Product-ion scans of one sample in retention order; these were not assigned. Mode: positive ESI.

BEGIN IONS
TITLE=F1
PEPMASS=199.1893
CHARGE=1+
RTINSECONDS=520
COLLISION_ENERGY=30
74.097 1
111.117 1
199.189 100
END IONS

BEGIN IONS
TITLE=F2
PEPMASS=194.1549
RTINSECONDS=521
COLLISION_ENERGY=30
98.060 1
135.044 3
194.155 100
END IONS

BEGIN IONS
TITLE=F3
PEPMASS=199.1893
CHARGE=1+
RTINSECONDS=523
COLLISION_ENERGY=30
74.097 1
199.189 100
END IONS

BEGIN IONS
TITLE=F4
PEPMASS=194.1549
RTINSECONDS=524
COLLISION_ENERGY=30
98.060 1
135.045 3
194.155 100
END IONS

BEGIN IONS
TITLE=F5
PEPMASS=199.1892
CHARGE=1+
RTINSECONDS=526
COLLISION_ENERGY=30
74.097 1
199.189 100
END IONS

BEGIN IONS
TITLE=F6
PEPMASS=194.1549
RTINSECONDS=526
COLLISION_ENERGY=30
98.060 1
135.045 3
194.155 100
END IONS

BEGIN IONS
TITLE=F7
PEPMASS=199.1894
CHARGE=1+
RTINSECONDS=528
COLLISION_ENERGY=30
74.097 1
199.189 100
END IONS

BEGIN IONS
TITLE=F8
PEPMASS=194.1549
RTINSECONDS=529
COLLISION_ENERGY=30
98.060 1
135.045 3
194.155 100
END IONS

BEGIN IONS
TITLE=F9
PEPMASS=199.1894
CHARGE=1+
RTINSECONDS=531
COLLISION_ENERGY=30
74.097 1
83.086 1
199.189 100
END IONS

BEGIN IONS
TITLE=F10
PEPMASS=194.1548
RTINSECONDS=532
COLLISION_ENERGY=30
98.060 1
135.045 3
194.155 100
END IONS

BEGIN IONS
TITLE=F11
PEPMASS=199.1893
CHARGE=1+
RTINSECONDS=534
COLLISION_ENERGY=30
74.097 1
84.089 1
199.189 100
END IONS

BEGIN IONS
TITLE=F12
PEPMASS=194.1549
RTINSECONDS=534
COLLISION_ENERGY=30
98.060 1
135.045 3
194.155 100
END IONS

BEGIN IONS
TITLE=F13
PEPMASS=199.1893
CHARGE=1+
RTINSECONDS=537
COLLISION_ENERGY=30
74.097 1
83.086 1
199.189 100
END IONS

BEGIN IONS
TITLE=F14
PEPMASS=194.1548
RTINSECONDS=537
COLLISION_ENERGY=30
98.060 1
135.045 2
194.155 100
END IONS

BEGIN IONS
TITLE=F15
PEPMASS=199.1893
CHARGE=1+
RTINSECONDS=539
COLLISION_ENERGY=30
74.097 1
83.086 1
100.076 1
199.189 100
END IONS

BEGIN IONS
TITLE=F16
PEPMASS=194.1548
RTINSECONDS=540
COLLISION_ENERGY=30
98.060 1
135.045 3
194.155 100
END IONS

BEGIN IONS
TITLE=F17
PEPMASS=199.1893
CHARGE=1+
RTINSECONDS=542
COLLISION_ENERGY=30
74.097 1
83.086 1
199.189 100
END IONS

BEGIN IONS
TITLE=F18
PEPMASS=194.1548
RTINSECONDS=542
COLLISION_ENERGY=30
98.060 1
135.045 3
194.155 100
END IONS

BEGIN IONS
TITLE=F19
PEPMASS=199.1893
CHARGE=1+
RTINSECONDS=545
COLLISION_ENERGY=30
74.097 1
199.189 100
END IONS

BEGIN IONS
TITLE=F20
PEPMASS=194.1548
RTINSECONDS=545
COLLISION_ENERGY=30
135.044 3
194.155 100
END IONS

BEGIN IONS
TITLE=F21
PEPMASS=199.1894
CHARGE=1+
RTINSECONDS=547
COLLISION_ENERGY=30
74.097 1
83.086 1
100.076 1
199.189 100
END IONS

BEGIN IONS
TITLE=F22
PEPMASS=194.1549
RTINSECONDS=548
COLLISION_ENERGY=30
98.060 1
135.045 3
194.155 100
END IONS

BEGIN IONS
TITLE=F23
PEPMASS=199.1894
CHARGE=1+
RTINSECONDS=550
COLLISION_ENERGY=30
74.097 1
83.086 1
199.189 100
END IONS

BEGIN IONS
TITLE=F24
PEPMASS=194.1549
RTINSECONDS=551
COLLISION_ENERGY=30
135.045 3
194.155 100
END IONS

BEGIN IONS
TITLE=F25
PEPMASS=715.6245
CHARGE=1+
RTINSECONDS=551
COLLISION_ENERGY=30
81.904 1
209.140 1
356.120 1
715.624 100
END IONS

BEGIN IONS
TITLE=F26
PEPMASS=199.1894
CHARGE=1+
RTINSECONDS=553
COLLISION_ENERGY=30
74.097 1
100.076 1
199.190 100
END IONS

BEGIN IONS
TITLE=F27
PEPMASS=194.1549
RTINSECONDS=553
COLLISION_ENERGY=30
98.060 1
135.044 3
194.155 100
END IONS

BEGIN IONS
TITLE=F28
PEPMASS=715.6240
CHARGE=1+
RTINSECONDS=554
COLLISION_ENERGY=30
89.943 1
138.970 1
150.924 1
454.307 1
715.623 100
END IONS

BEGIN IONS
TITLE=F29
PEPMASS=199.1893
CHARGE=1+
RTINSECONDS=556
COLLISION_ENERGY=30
74.097 1
199.189 100
END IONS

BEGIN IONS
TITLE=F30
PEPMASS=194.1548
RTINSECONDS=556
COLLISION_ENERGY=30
98.061 1
135.044 3
194.155 100
END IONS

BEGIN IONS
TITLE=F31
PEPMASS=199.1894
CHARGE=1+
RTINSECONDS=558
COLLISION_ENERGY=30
74.097 1
199.189 100
END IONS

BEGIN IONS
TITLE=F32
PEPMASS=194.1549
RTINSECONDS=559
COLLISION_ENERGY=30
98.060 1
135.045 3
194.155 100
END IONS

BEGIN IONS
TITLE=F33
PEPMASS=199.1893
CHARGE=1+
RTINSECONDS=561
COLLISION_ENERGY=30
74.097 1
199.189 100
END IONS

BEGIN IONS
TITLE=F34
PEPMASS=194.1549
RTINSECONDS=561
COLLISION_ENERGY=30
98.060 1
135.045 3
194.155 100
END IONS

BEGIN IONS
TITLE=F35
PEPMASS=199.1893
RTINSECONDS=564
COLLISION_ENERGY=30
74.097 1
83.086 1
199.189 100
END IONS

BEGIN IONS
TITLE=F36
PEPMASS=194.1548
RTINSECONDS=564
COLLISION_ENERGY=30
98.061 1
135.045 3
194.155 100
END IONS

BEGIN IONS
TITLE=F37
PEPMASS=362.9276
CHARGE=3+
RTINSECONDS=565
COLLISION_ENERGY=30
90.977 100
149.023 3
158.965 81
226.952 50
END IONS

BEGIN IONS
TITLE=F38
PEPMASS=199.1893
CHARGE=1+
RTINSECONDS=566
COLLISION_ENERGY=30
74.097 1
111.117 1
199.189 100
END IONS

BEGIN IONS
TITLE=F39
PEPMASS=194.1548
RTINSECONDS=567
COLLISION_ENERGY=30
98.060 1
135.044 2
194.155 100
END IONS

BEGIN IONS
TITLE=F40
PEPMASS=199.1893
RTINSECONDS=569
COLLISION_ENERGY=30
74.097 1
199.189 100
END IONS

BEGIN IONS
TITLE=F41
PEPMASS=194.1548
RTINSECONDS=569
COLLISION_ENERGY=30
98.060 1
135.044 3
194.155 100
END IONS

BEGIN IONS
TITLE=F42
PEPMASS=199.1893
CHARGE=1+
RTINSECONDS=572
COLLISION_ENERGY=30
74.097 1
111.117 1
199.189 100
END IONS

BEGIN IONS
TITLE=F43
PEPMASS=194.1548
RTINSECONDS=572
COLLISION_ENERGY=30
98.060 1
135.045 3
194.155 100
END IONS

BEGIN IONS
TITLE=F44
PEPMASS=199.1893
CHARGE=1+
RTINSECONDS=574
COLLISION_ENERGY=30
74.097 1
84.089 1
199.189 100
END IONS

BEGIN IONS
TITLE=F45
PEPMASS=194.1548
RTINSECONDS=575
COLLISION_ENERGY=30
98.060 1
135.044 3
194.155 100
END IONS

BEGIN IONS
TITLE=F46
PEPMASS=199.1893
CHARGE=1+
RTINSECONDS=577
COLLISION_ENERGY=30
74.097 1
199.189 100
END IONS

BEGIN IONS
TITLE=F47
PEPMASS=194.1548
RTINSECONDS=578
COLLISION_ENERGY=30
98.060 1
135.045 3
194.155 100
END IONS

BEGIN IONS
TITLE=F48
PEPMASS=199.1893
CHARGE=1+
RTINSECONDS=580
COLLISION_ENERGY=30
74.097 1
83.086 1
199.189 100
END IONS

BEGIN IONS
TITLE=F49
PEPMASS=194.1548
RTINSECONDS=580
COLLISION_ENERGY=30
98.060 1
135.045 3
194.155 100
END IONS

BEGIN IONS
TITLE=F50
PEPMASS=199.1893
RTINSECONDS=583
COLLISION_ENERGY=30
74.097 1
199.189 100
END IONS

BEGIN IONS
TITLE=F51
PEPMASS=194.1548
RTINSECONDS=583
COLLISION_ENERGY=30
84.045 1
98.060 1
135.045 3
194.155 100
END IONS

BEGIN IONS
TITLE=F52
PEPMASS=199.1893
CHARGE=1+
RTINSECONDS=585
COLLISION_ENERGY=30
74.096 1
100.076 1
199.189 100
END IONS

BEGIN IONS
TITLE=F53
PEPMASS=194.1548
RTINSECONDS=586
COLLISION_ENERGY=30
98.060 1
135.045 3
194.155 100
END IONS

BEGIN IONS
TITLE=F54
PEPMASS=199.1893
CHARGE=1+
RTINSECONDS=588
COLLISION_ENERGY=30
74.097 1
83.086 1
199.189 100
END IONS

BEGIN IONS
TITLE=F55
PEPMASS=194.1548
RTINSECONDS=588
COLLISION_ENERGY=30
98.060 1
135.045 2
194.155 100
END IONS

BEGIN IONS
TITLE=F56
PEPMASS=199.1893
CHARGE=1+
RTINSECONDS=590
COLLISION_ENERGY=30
74.097 1
83.086 1
84.089 1
199.189 100
END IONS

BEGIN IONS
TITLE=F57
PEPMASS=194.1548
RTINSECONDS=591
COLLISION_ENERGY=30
98.060 1
135.045 2
194.155 100
END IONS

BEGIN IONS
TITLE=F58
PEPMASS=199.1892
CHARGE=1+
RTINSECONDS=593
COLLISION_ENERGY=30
74.097 1
83.086 1
199.189 100
END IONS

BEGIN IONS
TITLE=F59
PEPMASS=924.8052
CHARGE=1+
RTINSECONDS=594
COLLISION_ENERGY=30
137.573 88
215.360 80
468.610 85
524.572 90
740.180 100
END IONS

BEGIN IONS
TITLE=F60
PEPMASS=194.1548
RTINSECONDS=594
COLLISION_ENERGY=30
98.060 1
135.045 2
194.155 100
END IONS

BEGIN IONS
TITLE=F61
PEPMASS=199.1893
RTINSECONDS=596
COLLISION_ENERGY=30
74.097 1
111.117 1
199.189 100
END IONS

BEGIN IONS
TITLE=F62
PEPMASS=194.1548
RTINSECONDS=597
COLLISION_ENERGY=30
98.060 1
135.044 3
194.155 100
END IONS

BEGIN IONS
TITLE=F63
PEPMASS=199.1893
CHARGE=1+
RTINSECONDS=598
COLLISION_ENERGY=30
74.097 1
83.086 1
199.189 100
END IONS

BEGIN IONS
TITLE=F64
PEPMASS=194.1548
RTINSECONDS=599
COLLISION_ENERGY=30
98.060 1
135.044 3
194.155 100
END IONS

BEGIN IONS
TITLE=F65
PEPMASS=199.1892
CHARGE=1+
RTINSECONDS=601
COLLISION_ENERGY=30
74.097 1
83.086 1
199.189 100
END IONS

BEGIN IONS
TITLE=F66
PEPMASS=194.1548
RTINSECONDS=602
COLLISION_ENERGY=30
135.045 3
194.155 100
END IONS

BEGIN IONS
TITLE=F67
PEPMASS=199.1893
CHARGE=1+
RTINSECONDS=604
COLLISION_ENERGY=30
74.097 1
100.076 1
199.189 100
END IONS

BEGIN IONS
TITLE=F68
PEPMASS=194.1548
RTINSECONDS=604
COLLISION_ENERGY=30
98.060 1
135.044 3
194.155 100
END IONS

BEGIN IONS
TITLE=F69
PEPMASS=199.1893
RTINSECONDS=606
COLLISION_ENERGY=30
74.097 1
83.086 1
111.117 1
199.189 100
END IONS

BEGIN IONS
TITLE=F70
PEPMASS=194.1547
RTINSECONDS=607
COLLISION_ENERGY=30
98.060 1
135.045 3
194.155 100
END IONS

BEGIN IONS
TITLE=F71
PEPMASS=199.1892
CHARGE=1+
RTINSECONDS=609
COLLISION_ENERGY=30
74.097 1
84.089 1
199.189 100
END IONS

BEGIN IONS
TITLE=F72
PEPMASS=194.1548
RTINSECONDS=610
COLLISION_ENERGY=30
98.060 1
135.044 3
194.155 100
END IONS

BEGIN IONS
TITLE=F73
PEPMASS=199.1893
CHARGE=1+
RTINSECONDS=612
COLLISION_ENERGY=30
74.097 1
84.089 1
199.189 100
END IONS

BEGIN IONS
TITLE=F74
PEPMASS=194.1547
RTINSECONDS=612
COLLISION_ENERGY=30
135.045 3
194.155 100
END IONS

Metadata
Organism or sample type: Homo sapiens
MS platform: Thermo Q Exactive Plus Orbitrap
Material: jejunum lumen supernatant
Method: CSH, positive mode
Time: time point 8
Run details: factor: Time point 8
Data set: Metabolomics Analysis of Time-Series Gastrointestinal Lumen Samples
